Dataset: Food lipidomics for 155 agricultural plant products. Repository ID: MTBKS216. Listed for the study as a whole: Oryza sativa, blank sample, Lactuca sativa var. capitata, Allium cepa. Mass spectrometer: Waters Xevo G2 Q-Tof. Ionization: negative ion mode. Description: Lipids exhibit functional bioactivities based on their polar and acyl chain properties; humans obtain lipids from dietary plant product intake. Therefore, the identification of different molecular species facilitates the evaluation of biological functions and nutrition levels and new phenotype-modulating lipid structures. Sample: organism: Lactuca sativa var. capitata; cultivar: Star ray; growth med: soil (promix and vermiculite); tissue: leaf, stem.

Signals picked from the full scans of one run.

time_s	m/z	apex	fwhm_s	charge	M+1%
379	1056.785	5.0e2	4	-	-
379	453.459	3.0e2	3	-	-
379	669.446	5.6e2	7	-	-
379	1057.760	5.0e2	5	-	-
379	861.688	4.4e2	3	-	-
379	873.682	4.3e2	1	-	-
379	938.548	3.3e2	2	-	-
379	199.806	2.5e2	4	-	-
379	756.456	2.4e2	2	-	-
379	199.810	2.8e2	3	-	-
379	809.620	1.6e2	2	-	-
380	769.432	2.6e2	1	-	-
380	672.474	3.5e2	1	-	-
380	123.058	2.2e2	3	-	-
380	808.644	5.0e2	2	-	-
380	904.651	4.2e2	2	-	-
380	670.455	3.5e2	3	-	-
380	758.484	1.9e2	4	-	-
380	913.688	2.9e2	2	-	-
380	749.634	2.5e2	3	-	-
380	127.052	2.1e2	3	-	-
380	906.658	1.7e2	3	-	-
381	966.640	1.6e2	8	-	-
381	871.646	3.9e2	3	-	-
381	901.686	2.4e2	2	-	-
381	931.670	2.1e2	3	-	-
381	726.662	6.0e2	4	-	-
381	828.649	4.8e2	3	-	-
381	710.672	4.1e2	2	-	-
381	716.631	3.4e2	3	-	-
381	928.683	2.4e2	3	-	-
381	142.884	2.2e2	2	-	-
381	902.669	4.3e2	3	-	-
382	829.641	2.7e2	3	-	-
382	717.625	2.1e2	2	-	-
382	911.696	6.6e2	7	-	-
382	672.469	4.9e2	3	1	32
382	1083.783	2.6e2	2	-	-
382	106.042	2.5e2	2	-	-
382	1442.910	4.7e2	2	-	-
382	694.462	4.6e2	3	-	-
382	134.038	2.3e2	2	-	-
382	322.720	1.8e2	4	-	-
382	937.539	3.6e2	2	-	-
382	670.462	3.6e2	3	-	-
382	743.648	2.5e2	2	-	-
382	791.408	2.4e2	2	-	-
383	915.682	5.9e2	5	-	-
383	710.653	2.8e2	3	-	-
383	928.700	2.1e2	3	-	-
383	691.428	2.0e2	6	-	-
383	939.536	3.8e2	8	-	-
383	1041.749	2.1e2	4	-	-
384	951.520	2.2e2	7	-	-
384	769.425	1.8e2	3	-	-
384	1069.770	3.3e2	3	1	73
384	1041.734	3.1e2	6	1	45
384	1063.707	2.9e2	4	-	-
385	730.641	4.5e2	3	-	-
385	691.437	3.3e2	5	-	-
385	1090.726	2.0e2	4	-	-
386	1068.757	6.5e2	4	-	-
386	197.812	3.8e2	5	-	-
386	768.682	2.2e2	2	-	-
386	692.663	2.0e2	5	-	-
386	937.523	4.9e2	3	-	-
386	576.508	3.4e2	6	-	-
386	842.591	3.0e2	7	-	-
386	123.055	2.8e2	3	-	-
386	1127.690	2.4e2	3	-	-
387	696.464	4.3e2	3	1	53
387	1043.731	2.6e2	6	-	-
387	187.944	2.5e2	3	-	-
388	551.540	4.2e2	4	-	-
388	187.941	1.6e2	3	-	-
388	615.542	3.1e2	1	-	-
388	915.691	7.0e2	7	-	-
388	869.612	3.6e2	2	-	-
388	729.642	3.4e2	1	-	-
388	1441.915	3.2e2	11	-	-
388	870.631	3.0e2	3	-	-
388	142.879	2.4e2	2	-	-
388	1073.739	2.4e2	2	-	-
388	762.587	1.9e2	2	-	-
388	197.809	3.8e2	3	-	-
389	873.682	4.7e2	2	-	-
389	1131.758	2.4e2	2	-	-
389	124.049	1.9e2	1	-	-
389	699.502	1.9e2	1	-	-
389	875.675	1.6e2	2	-	-
389	697.482	3.4e2	2	-	-
389	793.425	1.7e2	3	1	49
389	1130.734	5.4e2	2	-	-
389	195.814	2.9e2	3	-	-
390	1443.918	2.4e2	2	-	-
390	826.638	2.0e2	2	-	-
390	134.037	1.9e2	2	-	-
390	739.670	2.6e2	1	-	-
390	1094.786	2.2e2	1	-	-
390	766.616	1.7e2	3	-	-
